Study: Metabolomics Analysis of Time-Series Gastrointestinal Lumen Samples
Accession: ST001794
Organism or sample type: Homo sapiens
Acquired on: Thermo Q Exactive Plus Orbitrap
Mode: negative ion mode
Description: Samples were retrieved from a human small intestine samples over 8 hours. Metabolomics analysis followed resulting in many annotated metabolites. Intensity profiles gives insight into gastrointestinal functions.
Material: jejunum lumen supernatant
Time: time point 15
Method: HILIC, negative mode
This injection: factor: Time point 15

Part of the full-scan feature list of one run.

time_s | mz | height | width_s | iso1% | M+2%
228 | 84.0075 | 1.9e5 | 5 | - | -
228 | 244.0815 | 1.9e5 | 13 | - | -
228 | 482.2663 | 1.7e5 | 20 | - | -
228 | 285.0606 | 7.6e4 | 8 | - | -
228 | 65.0129 | 3.8e5 | 15 | 4 | -
228 | 217.0705 | 9.2e4 | 15 | - | -
229 | 132.8662 | 2.1e5 | 1 | - | -
229 | 156.0650 | 9.6e4 | 7 | - | -
230 | 144.9218 | 5.8e5 | 4 | - | -
230 | 132.8662 | 2.2e5 | 2 | - | -
230 | 103.0384 | 8.8e4 | 28 | - | -
230 | 116.9192 | 1.4e5 | 9 | - | -
231 | 255.0864 | 7.2e4 | 12 | - | -
232 | 431.1908 | 9.3e4 | 8 | - | -
232 | 116.9269 | 2.9e5 | 1 | - | -
233 | 84.0075 | 1.8e5 | 5 | - | -
233 | 116.9192 | 1.3e5 | 4 | - | -
234 | 271.0814 | 7.4e4 | 10 | - | -
234 | 65.0129 | 2.2e5 | 6 | - | -
234 | 116.9269 | 2.9e5 | 2 | - | -
234 | 269.0658 | 1.7e5 | 12 | - | -
235 | 144.9218 | 6.0e5 | 4 | - | -
236 | 61.9868 | 3.1e5 | 2 | - | -
237 | 112.9840 | 3.9e5 | 5 | - | -
237 | 199.0598 | 9.7e4 | 17 | - | -
237 | 236.0553 | 4.9e5 | 9 | 13 | -
237 | 140.0085 | 3.4e5 | 4 | - | -
237 | 116.9192 | 1.3e5 | 2 | - | -
237 | 116.9269 | 3.2e5 | 2 | - | -
237 | 253.0707 | 2.4e5 | 12 | 16 | -
237 | 132.8662 | 2.2e5 | 9 | - | -
237 | 97.0027 | 9.4e4 | 4 | - | -
237 | 227.1025 | 8.8e4 | 7 | - | -
238 | 183.0145 | 9.2e4 | 9 | - | -
239 | 65.0129 | 2.2e5 | 6 | - | -
239 | 84.0075 | 1.5e5 | 11 | - | -
239 | 97.0027 | 1.0e5 | 5 | - | -
239 | 172.0349 | 7.6e4 | 9 | - | -
239 | 140.0086 | 3.7e5 | 5 | 5 | -
240 | 168.0287 | 2.7e5 | 8 | - | -
240 | 116.9192 | 1.5e5 | 4 | 11 | -
240 | 198.0758 | 1.3e5 | 8 | 14 | -
241 | 101.9321 | 2.7e5 | 51 | - | -
242 | 112.9840 | 4.5e5 | 5 | - | -
242 | 117.0176 | 3.2e5 | 1 | - | -
242 | 132.8662 | 2.3e5 | 2 | - | -
243 | 112.9840 | 4.7e5 | 3 | - | -
243 | 122.0231 | 7.2e4 | 9 | - | -
244 | 239.0549 | 2.1e5 | 10 | - | -
244 | 223.0712 | 8.2e4 | 7 | - | -
244 | 132.8662 | 2.3e5 | 1 | - | -
245 | 137.0228 | 9.3e4 | 9 | - | -
245 | 297.1519 | 8.4e4 | 21 | - | -
246 | 220.0602 | 2.4e5 | 8 | - | -
246 | 65.0129 | 2.0e5 | 4 | - | -
246 | 118.0210 | 1.5e5 | 6 | - | -
246 | 73.0279 | 1.8e5 | 2 | - | -
246 | 112.9840 | 4.7e5 | 1 | - | -
247 | 132.8662 | 2.4e5 | 3 | - | -
247 | 155.0334 | 1.7e5 | 7 | - | -
247 | 99.0072 | 1.2e5 | 7 | - | -
247 | 112.9840 | 4.7e5 | 2 | - | -
247 | 73.0279 | 1.9e5 | 3 | - | -
248 | 65.0129 | 2.0e5 | 3 | - | -
248 | 61.9869 | 3.4e5 | 1 | - | -
248 | 274.0591 | 3.3e5 | 11 | - | -
248 | 276.0560 | 1.1e5 | 11 | - | -
248 | 239.0855 | 2.2e5 | 11 | - | -
249 | 132.8662 | 2.4e5 | 2 | - | -
249 | 197.0303 | 1.8e5 | 7 | - | -
249 | 116.9192 | 1.4e5 | 21 | - | -
250 | 144.9218 | 6.0e5 | 2 | - | -
250 | 112.9840 | 4.6e5 | 2 | - | -
250 | 169.0491 | 3.2e5 | 7 | 10 | -
250 | 101.9321 | 2.4e5 | 13 | - | -
251 | 309.0817 | 1.7e5 | 9 | 12 | -
251 | 65.0129 | 2.0e5 | 1 | - | -
251 | 84.0075 | 1.2e5 | 2 | - | -
251 | 303.0169 | 9.7e4 | 7 | 14 | -
252 | 144.9218 | 5.5e5 | 2 | - | -
252 | 138.0180 | 1.1e5 | 33 | - | -
252 | 246.0973 | 7.4e4 | 6 | - | -
252 | 152.0337 | 9.6e4 | 28 | - | -
253 | 112.9840 | 4.4e5 | 2 | - | -
253 | 137.0228 | 9.9e4 | 39 | - | -
254 | 144.9218 | 5.6e5 | 3 | - | -
254 | 132.8662 | 2.5e5 | 5 | - | -
254 | 255.1129 | 1.7e5 | 20 | 20 | -
254 | 240.0326 | 1.3e5 | 12 | 15 | -
254 | 201.0755 | 9.1e4 | 7 | 14 | -
256 | 112.9840 | 4.5e5 | 6 | - | -
257 | 144.9219 | 5.0e5 | 1 | - | -
257 | 89.0228 | 4.6e5 | 38 | - | -
257 | 131.0333 | 1.1e5 | 2 | - | -
258 | 113.0228 | 1.7e5 | 2 | - | -
258 | 132.8662 | 2.7e5 | 4 | - | -
258 | 71.0122 | 1.5e5 | 2 | - | -
258 | 185.0441 | 1.2e5 | 9 | - | -
259 | 113.0228 | 2.1e5 | 1 | - | -
259 | 65.0129 | 2.7e5 | 8 | - | -
260 | 144.9219 | 5.2e5 | 7 | - | -
260 | 112.9840 | 4.6e5 | 4 | - | -
260 | 185.0208 | 4.5e5 | 7 | - | -
260 | 71.0123 | 2.2e5 | 2 | - | -
260 | 101.0228 | 1.2e5 | 15 | - | -
260 | 215.0549 | 9.6e4 | 11 | 13 | -
260 | 149.0440 | 4.1e5 | 7 | - | -
260 | 113.0228 | 2.7e5 | 1 | - | -
260 | 131.0334 | 2.5e5 | 4 | - | -
260 | 85.0279 | 9.3e4 | 9 | - | -
260 | 187.0179 | 1.5e5 | 6 | - | -
260 | 65.0129 | 1.4e5 | 1 | - | -
261 | 211.0712 | 1.3e5 | 5 | - | -
262 | 132.8662 | 3.0e5 | 3 | - | -
262 | 175.0405 | 1.1e5 | 7 | - | -
262 | 113.0228 | 2.3e5 | 5 | - | -
263 | 65.0129 | 1.8e5 | 2 | - | -
263 | 84.0075 | 1.5e5 | 15 | - | -
263 | 197.0442 | 3.2e5 | 7 | - | -
263 | 87.0071 | 7.9e4 | 54 | - | -
263 | 101.9321 | 2.0e5 | 4 | - | -
264 | 197.0303 | 2.6e5 | 5 | 6 | -
264 | 142.0494 | 9.1e4 | 6 | - | -
264 | 195.8095 | 9.1e4 | 27 | - | -
265 | 144.9218 | 4.4e5 | 4 | - | -
265 | 181.0492 | 9.9e4 | 20 | - | -
265 | 65.0129 | 2.2e5 | 3 | - | -
265 | 243.0764 | 2.1e5 | 7 | - | -
265 | 138.0180 | 1.0e5 | 5 | - | -
266 | 140.9845 | 1.3e5 | 13 | - | -
266 | 243.0500 | 1.2e5 | 5 | - | -
266 | 225.0756 | 8.7e4 | 6 | - | -
266 | 116.9269 | 2.9e5 | 5 | - | -
267 | 138.0180 | 9.1e4 | 1 | - | -
267 | 484.2817 | 9.0e4 | 8 | - | -
267 | 65.0129 | 1.8e5 | 2 | - | -
267 | 132.8662 | 3.8e5 | 6 | - | -
267 | 224.0665 | 3.7e5 | 5 | 10 | -
267 | 210.0872 | 3.6e5 | 6 | 10 | -
267 | 212.0554 | 8.7e4 | 9 | 7 | -
267 | 515.3031 | 7.9e4 | 4 | 19 | -
267 | 87.0071 | 7.8e4 | 21 | - | -
268 | 144.9218 | 4.5e5 | 1 | - | -
268 | 273.0607 | 1.0e5 | 8 | - | -
268 | 138.0180 | 9.3e4 | 19 | - | -
268 | 238.0763 | 1.9e5 | 6 | 30 | -
269 | 144.9218 | 4.7e5 | 1 | - | -
269 | 61.9868 | 3.4e5 | 9 | - | -
269 | 101.9321 | 1.9e5 | 18 | - | -
270 | 381.9845 | 4.3e5 | 4 | 17 | 2
270 | 132.8662 | 3.7e5 | 2 | - | -
270 | 258.0470 | 2.9e5 | 4 | 7 | -
270 | 644.3649 | 2.3e5 | 3 | 39 | 12
270 | 294.9764 | 1.6e5 | 4 | - | -
270 | 180.0274 | 1.5e5 | 4 | - | -
270 | 80.9151 | 1.5e5 | 2 | - | -
270 | 239.0586 | 1.3e5 | 4 | - | -
270 | 197.8065 | 1.3e5 | 16 | - | -
270 | 413.0926 | 8.4e4 | 3 | - | -
270 | 263.0388 | 8.3e4 | 4 | - | -
270 | 144.9218 | 4.6e5 | 2 | - | -
270 | 196.0480 | 3.1e5 | 4 | 3 | -
270 | 309.0444 | 1.3e5 | 4 | 13 | -
270 | 116.9269 | 2.2e5 | 6 | - | -
270 | 84.0075 | 1.0e5 | 5 | - | -
270 | 531.2980 | 7.6e4 | 4 | 29 | -
271 | 178.8138 | 2.5e5 | 2 | - | -
271 | 176.8158 | 1.6e5 | 2 | - | -
271 | 180.8114 | 1.2e5 | 2 | - | -
271 | 213.7826 | 7.4e4 | 1 | - | -
271 | 257.7326 | 1.2e5 | 3 | - | -
271 | 75.0072 | 8.7e4 | 30 | - | -
271 | 241.7568 | 8.7e4 | 3 | - | -
271 | 140.9844 | 8.6e4 | 7 | - | -
271 | 259.7305 | 9.6e4 | 3 | - | -
272 | 285.7065 | 9.4e4 | 4 | - | -
273 | 309.0817 | 9.6e4 | 8 | - | -
273 | 528.2313 | 3.7e5 | 4 | 27 | 90
274 | 329.6561 | 1.2e5 | 6 | - | -
274 | 327.0935 | 1.1e5 | 5 | - | -
274 | 457.8654 | 7.3e4 | 4 | - | -
274 | 303.6800 | 4.3e5 | 6 | - | -
274 | 265.8513 | 2.1e5 | 6 | 13 | 102
274 | 294.6874 | 2.0e5 | 5 | - | -
274 | 375.6035 | 1.8e5 | 5 | - | -
274 | 373.6056 | 1.3e5 | 5 | - | -
274 | 391.6652 | 1.1e5 | 4 | - | -
274 | 245.7624 | 9.9e4 | 5 | - | -
274 | 292.6896 | 7.5e4 | 5 | - | -
274 | 182.8235 | 5.8e5 | 5 | - | -
274 | 162.8394 | 5.2e5 | 3 | - | -
274 | 220.7656 | 3.6e5 | 8 | - | -
274 | 180.8255 | 3.1e5 | 5 | - | -
274 | 203.9015 | 2.3e5 | 4 | - | -
274 | 331.0117 | 2.0e5 | 6 | 16 | -
274 | 243.7643 | 1.9e5 | 5 | - | -
274 | 377.6014 | 1.2e5 | 4 | - | -
274 | 330.8837 | 1.0e5 | 4 | - | -
274 | 332.8817 | 1.0e5 | 4 | - | -
274 | 241.7662 | 9.2e4 | 5 | - | -
274 | 181.8408 | 7.5e4 | 5 | - | -
274 | 158.8435 | 5.0e5 | 4 | - | -
274 | 205.8995 | 4.5e5 | 4 | - | -
274 | 184.8214 | 2.6e5 | 5 | - | -
274 | 207.8975 | 2.5e5 | 4 | - | -
274 | 177.8680 | 2.5e5 | 3 | - | -
274 | 296.6855 | 2.1e5 | 5 | 4 | 54
274 | 179.8660 | 1.3e5 | 3 | - | -
274 | 124.9227 | 1.2e5 | 4 | - | -
274 | 175.8701 | 1.2e5 | 3 | - | -
274 | 299.6840 | 1.2e5 | 6 | - | -
274 | 218.8948 | 7.9e4 | 5 | - | -
274 | 179.8428 | 7.4e4 | 5 | - | -
275 | 226.7597 | 1.7e5 | 8 | - | -
275 | 126.9207 | 1.5e5 | 4 | - | -
275 | 233.9307 | 1.0e5 | 5 | - | -
275 | 389.6673 | 1.0e5 | 4 | - | -
275 | 345.7177 | 8.1e4 | 6 | - | -
276 | 301.6820 | 3.7e5 | 6 | - | -
276 | 305.6781 | 2.4e5 | 6 | - | -
276 | 331.6539 | 1.3e5 | 6 | - | -
276 | 226.0345 | 1.6e5 | 5 | - | -
276 | 351.0921 | 3.6e5 | 5 | 15 | -
276 | 261.0065 | 1.9e5 | 4 | 10 | -
276 | 385.0127 | 1.6e5 | 4 | 17 | 102
276 | 78.9189 | 1.4e5 | 1 | - | -
276 | 492.3316 | 8.2e4 | 5 | 32 | -
276 | 168.0110 | 7.8e4 | 9 | - | -
277 | 250.7378 | 9.0e4 | 5 | - | -
277 | 287.7042 | 8.6e4 | 3 | - | -
277 | 357.0444 | 8.2e4 | 4 | - | -
277 | 301.7690 | 7.3e4 | 8 | - | -
278 | 359.0424 | 8.5e4 | 4 | - | -
278 | 168.0322 | 2.4e5 | 5 | 6 | -
278 | 228.0536 | 1.8e5 | 5 | - | -
278 | 257.7326 | 1.3e5 | 3 | - | -
278 | 259.7305 | 1.2e5 | 4 | - | -
278 | 140.9845 | 9.1e4 | 5 | - | -
278 | 241.7568 | 7.5e4 | 3 | - | -
278 | 239.0546 | 7.9e4 | 6 | - | -
279 | 203.9959 | 1.2e5 | 6 | - | -
279 | 213.7827 | 8.3e4 | 4 | - | -
279 | 180.8115 | 1.8e5 | 5 | - | -
279 | 115.0192 | 1.6e5 | 4 | - | -
280 | 178.8138 | 3.9e5 | 6 | - | -
280 | 227.1025 | 7.1e4 | 4 | - | -
280 | 176.8159 | 2.5e5 | 6 | - | -
280 | 112.9840 | 4.1e5 | 4 | - | -
280 | 132.8662 | 3.8e5 | 2 | - | -
280 | 326.1023 | 3.3e5 | 6 | 20 | -
281 | 355.1234 | 5.0e5 | 5 | 16 | 3
281 | 243.0498 | 2.4e5 | 6 | 10 | -
281 | 277.1183 | 2.1e5 | 6 | 20 | -
281 | 277.0919 | 7.9e4 | 5 | - | -
281 | 156.0399 | 7.4e4 | 7 | - | -
281 | 61.9868 | 5.0e5 | 8 | - | -
281 | 80.9152 | 4.0e5 | 2 | - | -
281 | 465.3203 | 9.1e4 | 12 | - | -
281 | 115.9191 | 5.6e5 | 12 | - | -
281 | 345.0947 | 1.3e5 | 4 | 13 | 33
282 | 116.9269 | 2.8e5 | 10 | - | -
282 | 84.0075 | 9.4e4 | 7 | - | -
282 | 199.0460 | 1.3e5 | 6 | - | -
282 | 132.8662 | 5.2e5 | 2 | - | -
282 | 238.0764 | 2.5e5 | 3 | 22 | -
282 | 243.9911 | 1.7e5 | 5 | - | -
283 | 249.0969 | 2.2e5 | 4 | 12 | -
284 | 309.0817 | 2.7e5 | 4 | 12 | -
284 | 341.1077 | 2.5e5 | 4 | 13 | -
284 | 115.0192 | 2.0e5 | 5 | - | -
284 | 140.9845 | 7.9e4 | 5 | - | -
284 | 535.2165 | 7.5e4 | 4 | 33 | -
284 | 132.8662 | 5.7e5 | 2 | - | -
284 | 134.8635 | 4.0e5 | 7 | - | -
284 | 136.8615 | 1.8e5 | 8 | - | -
284 | 197.8066 | 8.7e4 | 7 | - | -
284 | 471.3311 | 7.8e4 | 5 | 32 | -
284 | 195.8095 | 7.3e4 | 6 | - | -
284 | 171.0396 | 1.6e5 | 3 | 9 | -
284 | 557.3135 | 9.4e4 | 4 | 33 | -
285 | 169.8325 | 1.3e5 | 5 | - | -
285 | 167.8352 | 1.3e5 | 5 | - | -
286 | 377.1337 | 1.2e5 | 4 | 21 | -
287 | 449.4745 | 1.2e5 | 3 | - | -
287 | 189.9801 | 1.8e5 | 3 | - | -
287 | 171.0648 | 8.7e4 | 5 | - | -
287 | 445.6992 | 9.2e4 | 2 | - | -
287 | 351.0922 | 7.6e4 | 3 | - | -
288 | 448.1229 | 3.8e5 | 3 | - | -
288 | 449.3377 | 1.6e5 | 2 | - | -
288 | 450.9332 | 1.1e5 | 2 | - | -
288 | 530.2297 | 7.3e4 | 5 | - | -
288 | 448.1310 | 5.8e5 | 3 | 66 | -
288 | 449.1332 | 1.7e5 | 3 | 15 | -
289 | 65.0129 | 2.4e5 | 34 | - | -
289 | 199.0598 | 1.1e5 | 3 | - | -
289 | 448.1398 | 4.2e5 | 3 | - | -
289 | 75.0071 | 9.1e4 | 2 | - | -
290 | 540.3345 | 4.6e5 | 3 | 38 | -
290 | 899.6249 | 2.9e5 | 7 | - | -
290 | 528.2318 | 8.3e4 | 7 | - | -
290 | 448.1223 | 5.5e5 | 2 | - | -
290 | 484.2815 | 4.2e5 | 10 | - | -
290 | 589.2322 | 1.7e5 | 8 | - | -
290 | 448.3732 | 1.3e5 | 11 | - | -
290 | 549.2320 | 1.2e5 | 7 | - | -
290 | 231.0501 | 1.1e5 | 2 | - | -
290 | 250.0710 | 1.3e5 | 6 | - | -
290 | 112.5777 | 9.1e4 | 10 | - | -
291 | 445.0703 | 3.3e5 | 4 | - | -
291 | 186.0393 | 4.0e5 | 3 | - | -
292 | 590.2345 | 8.4e4 | 5 | - | -
292 | 446.0724 | 7.6e4 | 4 | - | -
292 | 112.3269 | 6.1e5 | 12 | - | -
292 | 548.2307 | 3.3e5 | 10 | - | -
292 | 112.3293 | 3.0e5 | 12 | - | -
292 | 258.9908 | 1.9e5 | 3 | - | -
292 | 485.2853 | 1.7e5 | 9 | - | -
292 | 486.2779 | 1.5e5 | 2 | - | -
292 | 450.9345 | 1.4e5 | 3 | - | -
292 | 445.6979 | 1.2e5 | 3 | - | -
292 | 449.4733 | 1.1e5 | 3 | - | -
292 | 313.0013 | 1.1e5 | 2 | - | -
292 | 546.2025 | 9.4e4 | 2 | - | -
293 | 130.0493 | 3.3e5 | 7 | - | -
293 | 538.3202 | 1.5e5 | 4 | - | -
293 | 557.3133 | 1.2e5 | 3 | - | -
294 | 449.1258 | 1.3e5 | 3 | - | -
294 | 88.0388 | 8.2e4 | 4 | - | -
295 | 516.2918 | 1.7e5 | 12 | - | -
295 | 191.0183 | 1.2e5 | 11 | - | -
295 | 191.0547 | 7.8e4 | 2 | - | -
295 | 449.4910 | 1.5e5 | 6 | - | -
295 | 235.0812 | 9.8e4 | 3 | - | -
295 | 446.2900 | 5.3e5 | 6 | 34 | -
296 | 449.1399 | 1.5e5 | 3 | - | -
296 | 531.2978 | 1.3e5 | 3 | - | -
296 | 304.2075 | 1.3e5 | 2 | - | -
297 | 448.4806 | 5.5e5 | 3 | 28 | -
297 | 231.0504 | 9.7e4 | 2 | - | -
297 | 421.0440 | 1.5e5 | 5 | - | -
297 | 232.9301 | 1.1e5 | 22 | - | -
297 | 448.1388 | 4.5e5 | 2 | - | -
297 | 540.3345 | 2.9e5 | 2 | 46 | -
297 | 200.0550 | 2.2e5 | 4 | - | -
298 | 445.6995 | 1.4e5 | 2 | - | -
298 | 450.9342 | 1.4e5 | 2 | - | -
298 | 649.3687 | 7.4e4 | 2 | - | -
298 | 448.1308 | 5.0e5 | 2 | 27 | -
298 | 543.2269 | 9.1e4 | 2 | - | -
298 | 448.1225 | 2.7e5 | 2 | 28 | -
299 | 339.0917 | 1.4e5 | 4 | - | -
300 | 132.8662 | 6.0e5 | 7 | - | -
300 | 294.6183 | 4.8e5 | 2 | 28 | -
300 | 590.2441 | 7.4e4 | 3 | 46 | -
300 | 323.0972 | 1.2e5 | 4 | - | -
300 | 169.8325 | 9.6e4 | 6 | - | -
300 | 538.3197 | 8.4e4 | 2 | 37 | -
300 | 137.0228 | 7.7e4 | 19 | - | -
300 | 167.0546 | 8.4e4 | 3 | - | -
300 | 301.6262 | 2.4e5 | 2 | 32 | -
301 | 241.0707 | 3.0e5 | 5 | - | -
301 | 423.2852 | 1.3e5 | 3 | 25 | -
301 | 167.8352 | 7.8e4 | 6 | - | -
301 | 115.9191 | 3.3e5 | 19 | - | -
301 | 194.9955 | 4.4e5 | 4 | 7 | 5
301 | 323.6211 | 1.8e5 | 2 | - | -
301 | 261.0871 | 1.4e5 | 4 | 19 | -
301 | 555.2978 | 1.3e5 | 2 | 33 | -
302 | 185.0441 | 8.6e4 | 5 | - | -
302 | 197.0442 | 7.5e4 | 6 | - | -
303 | 531.2980 | 2.2e5 | 3 | 31 | -
303 | 61.9868 | 1.8e5 | 3 | - | -
303 | 115.0192 | 1.8e5 | 4 | - | -
303 | 85.0027 | 8.5e4 | 33 | - | -
304 | 281.0868 | 2.3e5 | 4 | 12 | -
304 | 365.1131 | 1.8e5 | 19 | 26 | -
304 | 165.0178 | 1.8e5 | 7 | - | -
304 | 227.1025 | 1.1e5 | 5 | 14 | -
304 | 336.0384 | 7.9e4 | 4 | 9 | -
304 | 134.8635 | 4.9e5 | 10 | - | -
304 | 294.6184 | 3.4e5 | 2 | 30 | -
304 | 112.9840 | 3.4e5 | 1 | - | -
304 | 190.0496 | 2.0e5 | 3 | - | -
304 | 268.6377 | 1.2e5 | 4 | 28 | -
304 | 538.2828 | 9.0e4 | 4 | - | -
304 | 590.2453 | 8.8e4 | 2 | 32 | -
305 | 212.0554 | 1.1e5 | 5 | - | -
305 | 423.2853 | 7.6e4 | 2 | 27 | -
305 | 136.8615 | 2.0e5 | 10 | - | -
305 | 301.6262 | 2.4e5 | 2 | 34 | -
305 | 61.9868 | 2.2e5 | 3 | - | -
305 | 224.0607 | 1.7e5 | 3 | - | -
306 | 333.0927 | 1.3e5 | 4 | - | -
306 | 258.0973 | 4.6e5 | 4 | 11 | -
306 | 115.0192 | 1.8e5 | 2 | - | -
306 | 306.0568 | 1.6e5 | 3 | 9 | -
306 | 536.2669 | 1.1e5 | 3 | 30 | -
306 | 111.0183 | 7.5e4 | 4 | - | -
307 | 208.0602 | 4.9e5 | 4 | 12 | -
